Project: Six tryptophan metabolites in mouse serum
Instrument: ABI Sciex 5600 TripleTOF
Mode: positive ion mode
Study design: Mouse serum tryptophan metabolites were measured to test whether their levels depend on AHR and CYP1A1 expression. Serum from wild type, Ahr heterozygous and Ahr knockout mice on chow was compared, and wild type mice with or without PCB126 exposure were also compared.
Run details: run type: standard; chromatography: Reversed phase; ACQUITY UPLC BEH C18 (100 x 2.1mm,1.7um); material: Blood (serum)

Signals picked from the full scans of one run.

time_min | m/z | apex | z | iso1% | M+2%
19.64 | 435.7199 | 3.8e2 | - | - | -
19.64 | 215.8886 | 2.4e2 | - | - | -
19.64 | 495.8161 | 2.2e2 | - | - | -
19.64 | 392.2901 | 2.0e2 | - | - | -
19.68 | 109.9434 | 1.4e3 | - | - | -
19.68 | 217.8597 | 1.2e3 | - | - | -
19.68 | 513.8193 | 1.1e3 | - | - | -
19.68 | 120.9685 | 8.9e2 | - | - | -
19.68 | 95.9530 | 6.0e2 | - | - | -
19.68 | 552.6507 | 3.9e2 | - | - | -
19.68 | 482.7149 | 3.8e2 | - | - | -
19.68 | 512.8222 | 3.2e2 | - | - | -
19.68 | 238.8306 | 3.1e2 | - | - | -
19.68 | 354.7690 | 2.4e2 | - | - | -
19.68 | 79.9417 | 2.4e2 | - | - | -
19.72 | 480.7188 | 1.1e3 | - | - | -
19.72 | 492.7406 | 8.4e2 | - | - | -
19.72 | 244.8669 | 6.1e2 | - | - | -
19.72 | 587.6182 | 4.5e2 | - | - | -
19.72 | 598.6513 | 4.0e2 | - | - | -
19.72 | 685.5745 | 3.4e2 | - | - | -
19.72 | 332.7985 | 3.2e2 | - | - | -
19.72 | 404.8176 | 3.2e2 | - | - | -
19.72 | 642.6407 | 3.1e2 | - | - | -
19.72 | 299.9135 | 3.1e2 | - | - | -
19.72 | 343.1715 | 2.2e2 | - | - | -
19.76 | 259.8903 | 1.3e3 | - | - | -
19.76 | 410.7898 | 7.8e2 | - | - | -
19.76 | 481.7224 | 6.0e2 | - | - | -
19.76 | 396.7683 | 4.0e2 | - | - | -
